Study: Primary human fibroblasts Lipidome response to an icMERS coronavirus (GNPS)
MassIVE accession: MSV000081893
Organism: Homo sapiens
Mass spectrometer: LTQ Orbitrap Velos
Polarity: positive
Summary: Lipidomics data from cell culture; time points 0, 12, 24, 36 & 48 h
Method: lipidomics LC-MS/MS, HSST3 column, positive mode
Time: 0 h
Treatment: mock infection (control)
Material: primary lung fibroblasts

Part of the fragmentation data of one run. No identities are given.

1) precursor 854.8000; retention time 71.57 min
│ m/z (Th) │ RA │
│ 551.6162 │ 20 │
│ 552.6129 │ 67 │
│ 553.5896 │ 65 │
│ 579.6626 │ 24 │
│ 580.6760 │ 88 │
│ 581.6055 │ 100 │
│ 582.2192 │ 4 │
│ 608.6603 │ 2 │
│ 609.6671 │ 4 │
│ 836.9285 │ 3 │

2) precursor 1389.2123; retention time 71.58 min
│ m/z (Th) │ RA │
│ 737.6334 │ 25 │
│ 755.8082 │ 23 │
│ 763.0210 │ 20 │
│ 763.8838 │ 26 │
│ 764.8070 │ 70 │
│ 784.9106 │ 27 │
│ 809.1685 │ 29 │
│ 1333.5658 │ 36 │
│ 1373.5145 │ 100 │
│ 1374.6079 │ 33 │

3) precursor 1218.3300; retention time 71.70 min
│ m/z (Th) │ RA │
│ 296.3295 │ 3 │
│ 297.3343 │ 2 │
│ 352.3930 │ 2 │
│ 353.3961 │ 2 │
│ 590.6565 │ 1 │
│ 591.6600 │ 2 │
│ 592.6668 │ 1 │
│ 608.6678 │ 50 │
│ 609.6718 │ 100 │
│ 610.6753 │ 50 │

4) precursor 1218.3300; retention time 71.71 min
│ m/z (Th) │ RA │
│ 608.7936 │ 49 │
│ 609.7582 │ 100 │
│ 610.7102 │ 50 │
│ 611.4080 │ 2 │

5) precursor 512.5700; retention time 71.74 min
│ m/z (Th) │ RA │
│ 256.2617 │ 3 │
│ 283.2612 │ 2 │
│ 311.7610 │ 1 │
│ 339.3812 │ 4 │
│ 340.3839 │ 3 │
│ 356.3877 │ 22 │
│ 357.1260 │ 2 │
│ 357.3907 │ 90 │
│ 358.3937 │ 100 │
│ 458.7086 │ 1 │

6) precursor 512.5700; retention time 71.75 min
│ m/z (Th) │ RA │
│ 357.4291 │ 94 │
│ 358.3829 │ 100 │
│ 359.0806 │ 6 │
│ 495.4226 │ 2 │

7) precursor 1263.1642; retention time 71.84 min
│ m/z (Th) │ RA │
│ 624.6781 │ 26 │
│ 638.7801 │ 37 │
│ 651.7562 │ 17 │
│ 652.6730 │ 100 │
│ 653.7753 │ 22 │
│ 680.6935 │ 51 │
│ 1205.0784 │ 22 │
│ 1233.0271 │ 25 │
│ 1245.5348 │ 62 │
│ 1246.4592 │ 16 │

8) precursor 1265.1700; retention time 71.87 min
│ m/z (Th) │ RA │
│ 638.6474 │ 100 │
│ 652.7167 │ 27 │
│ 653.6802 │ 47 │
│ 654.7380 │ 24 │
│ 660.7569 │ 26 │
│ 666.6979 │ 18 │
│ 680.7599 │ 24 │
│ 682.6009 │ 28 │
│ 1205.3483 │ 40 │
│ 1247.4889 │ 87 │

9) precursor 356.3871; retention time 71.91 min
│ m/z (Th) │ RA │
│ 338.3905 │ 100 │
│ 339.3332 │ 11 │

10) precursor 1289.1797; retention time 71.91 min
│ m/z (Th) │ RA │
│ 638.5450 │ 33 │
│ 652.6357 │ 49 │
│ 653.7902 │ 77 │
│ 664.6617 │ 28 │
│ 666.8553 │ 40 │
│ 667.7292 │ 37 │
│ 680.7692 │ 55 │
│ 681.7468 │ 100 │
│ 725.5373 │ 34 │
│ 1272.4497 │ 96 │

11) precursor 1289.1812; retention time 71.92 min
│ m/z (Th) │ RA │
│ 638.6888 │ 46 │
│ 652.6886 │ 91 │
│ 653.6642 │ 35 │
│ 678.6240 │ 28 │
│ 680.7406 │ 100 │
│ 682.8015 │ 38 │
│ 706.7424 │ 24 │
│ 1229.4054 │ 35 │
│ 1271.2986 │ 65 │
│ 1272.0641 │ 37 │

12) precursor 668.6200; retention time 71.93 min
│ m/z (Th) │ RA │
│ 283.2126 │ 6 │
│ 311.2629 │ 11 │
│ 369.4180 │ 39 │
│ 370.4075 │ 100 │
│ 371.3951 │ 66 │
│ 610.5226 │ 10 │
│ 632.7438 │ 4 │
│ 649.9376 │ 6 │
│ 650.6691 │ 27 │
│ 651.6454 │ 18 │

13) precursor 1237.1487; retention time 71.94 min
│ m/z (Th) │ RA │
│ 610.5857 │ 26 │
│ 625.6575 │ 13 │
│ 626.6005 │ 10 │
│ 627.5515 │ 7 │
│ 652.7539 │ 22 │
│ 1179.3263 │ 15 │
│ 1191.1434 │ 10 │
│ 1201.5237 │ 16 │
│ 1219.3732 │ 100 │
│ 1220.6708 │ 9 │

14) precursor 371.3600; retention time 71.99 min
│ m/z (Th) │ RA │
│ 205.1982 │ 48 │
│ 217.2346 │ 42 │
│ 244.2624 │ 100 │
│ 245.2883 │ 86 │
│ 258.2755 │ 50 │
│ 259.2517 │ 59 │
│ 260.3206 │ 56 │
│ 261.2572 │ 73 │
│ 275.3016 │ 55 │
│ 289.2926 │ 56 │

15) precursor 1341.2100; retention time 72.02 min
│ m/z (Th) │ RA │
│ 706.7557 │ 41 │
│ 714.7457 │ 43 │
│ 734.8147 │ 80 │
│ 736.8605 │ 57 │
│ 737.8262 │ 69 │
│ 738.9159 │ 39 │
│ 764.8284 │ 85 │
│ 765.8723 │ 38 │
│ 766.8043 │ 79 │
│ 1323.2296 │ 100 │

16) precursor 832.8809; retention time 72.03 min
│ m/z (Th) │ RA │
│ 355.0927 │ 5 │
│ 576.9031 │ 2 │
│ 594.7864 │ 2 │
│ 758.9901 │ 9 │
│ 779.9280 │ 8 │
│ 797.0271 │ 3 │
│ 797.9446 │ 100 │
│ 798.6143 │ 6 │
│ 814.9015 │ 31 │
│ 815.9275 │ 26 │

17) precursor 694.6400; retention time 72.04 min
│ m/z (Th) │ RA │
│ 325.2713 │ 7 │
│ 327.3133 │ 12 │
│ 369.3809 │ 48 │
│ 370.3835 │ 100 │
│ 371.3904 │ 73 │
│ 566.7075 │ 10 │
│ 596.8080 │ 6 │
│ 676.0350 │ 13 │
│ 676.7958 │ 28 │
│ 677.7875 │ 51 │

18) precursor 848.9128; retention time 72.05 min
│ m/z (Th) │ RA │
│ 521.6581 │ 10 │
│ 549.5972 │ 66 │
│ 551.6522 │ 30 │
│ 575.6068 │ 90 │
│ 577.6294 │ 61 │
│ 603.6156 │ 20 │
│ 796.0735 │ 13 │
│ 813.9813 │ 49 │
│ 831.0298 │ 86 │
│ 831.9554 │ 100 │

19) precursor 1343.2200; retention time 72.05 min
│ m/z (Th) │ RA │
│ 610.6282 │ 5 │
│ 638.6609 │ 15 │
│ 680.5764 │ 4 │
│ 706.5961 │ 3 │
│ 708.6016 │ 29 │
│ 722.6202 │ 9 │
│ 734.6122 │ 8 │
│ 736.6335 │ 100 │
│ 1268.5522 │ 4 │
│ 1297.2147 │ 4 │

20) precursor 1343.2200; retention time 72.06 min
│ m/z (Th) │ RA │
│ 706.7954 │ 6 │
│ 708.0563 │ 6 │
│ 708.7087 │ 26 │
│ 722.7144 │ 5 │
│ 734.7260 │ 8 │
│ 735.7631 │ 8 │
│ 736.7138 │ 100 │
│ 738.8651 │ 4 │
│ 1324.9166 │ 5 │
│ 1325.6674 │ 5 │

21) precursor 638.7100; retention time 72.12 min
│ m/z (Th) │ RA │
│ 619.9624 │ 100 │
│ 620.9199 │ 7 │

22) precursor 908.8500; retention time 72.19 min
│ m/z (Th) │ RA │
│ 578.6367 │ 11 │
│ 579.6353 │ 17 │
│ 605.6494 │ 22 │
│ 606.6759 │ 85 │
│ 607.6454 │ 100 │
│ 608.6522 │ 31 │
│ 609.6433 │ 34 │
│ 634.6884 │ 20 │
│ 635.6459 │ 30 │
│ 891.9354 │ 13 │

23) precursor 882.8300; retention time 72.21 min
│ m/z (Th) │ RA │
│ 552.6282 │ 4 │
│ 553.6017 │ 3 │
│ 579.7035 │ 30 │
│ 580.6842 │ 98 │
│ 581.6125 │ 100 │
│ 582.2699 │ 5 │
│ 607.6553 │ 9 │
│ 608.6871 │ 35 │
│ 609.6462 │ 40 │
│ 865.0271 │ 5 │

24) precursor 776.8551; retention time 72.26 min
│ m/z (Th) │ RA │
│ 300.3649 │ 2 │
│ 356.4051 │ 3 │
│ 370.4587 │ 3 │
│ 392.3785 │ 6 │
│ 520.7531 │ 4 │
│ 741.8490 │ 2 │
│ 758.2594 │ 8 │
│ 759.1548 │ 34 │
│ 759.9530 │ 100 │
│ 760.8832 │ 2 │

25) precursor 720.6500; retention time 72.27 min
│ m/z (Th) │ RA │
│ 184.0727 │ 100 │
│ 298.3138 │ 7 │
│ 300.3257 │ 23 │
│ 338.3769 │ 21 │
│ 351.2289 │ 11 │
│ 352.2315 │ 10 │
│ 353.2426 │ 15 │
│ 356.3884 │ 20 │
│ 369.3440 │ 7 │
│ 579.4968 │ 7 │

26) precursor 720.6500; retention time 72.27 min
│ m/z (Th) │ RA │
│ 184.0623 │ 4 │
│ 300.3324 │ 4 │
│ 351.1750 │ 7 │
│ 353.3212 │ 7 │
│ 369.3822 │ 45 │
│ 370.3733 │ 100 │
│ 371.3709 │ 61 │
│ 701.7764 │ 6 │
│ 702.8340 │ 15 │
│ 703.7745 │ 44 │

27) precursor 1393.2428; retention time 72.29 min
│ m/z (Th) │ RA │
│ 764.9006 │ 23 │
│ 765.8859 │ 62 │
│ 766.7993 │ 84 │
│ 767.8313 │ 80 │
│ 783.9139 │ 52 │
│ 790.9342 │ 29 │
│ 791.8578 │ 43 │
│ 811.7820 │ 30 │
│ 1334.4255 │ 21 │
│ 1376.3359 │ 100 │

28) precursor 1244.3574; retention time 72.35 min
│ m/z (Th) │ RA │
│ 296.3301 │ 10 │
│ 300.3250 │ 1 │
│ 324.3611 │ 10 │
│ 328.3545 │ 1 │
│ 352.3924 │ 18 │
│ 356.3881 │ 2 │
│ 590.6583 │ 7 │
│ 608.6684 │ 95 │
│ 618.6890 │ 8 │
│ 636.6998 │ 100 │

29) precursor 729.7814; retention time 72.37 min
│ m/z (Th) │ RA │
│ 393.4475 │ 12 │
│ 432.5218 │ 18 │
│ 460.5427 │ 18 │
│ 463.5461 │ 12 │
│ 477.5750 │ 15 │
│ 645.7642 │ 12 │
│ 659.7992 │ 12 │
│ 673.8085 │ 12 │
│ 702.9004 │ 45 │
│ 711.8772 │ 100 │

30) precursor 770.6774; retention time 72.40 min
│ m/z (Th) │ RA │
│ 369.4178 │ 26 │
│ 574.7909 │ 6 │
│ 629.6316 │ 16 │
│ 637.8175 │ 26 │
│ 638.8323 │ 100 │
│ 639.8363 │ 99 │
│ 712.8673 │ 4 │
│ 751.9392 │ 13 │
│ 752.9303 │ 31 │
│ 753.8193 │ 11 │
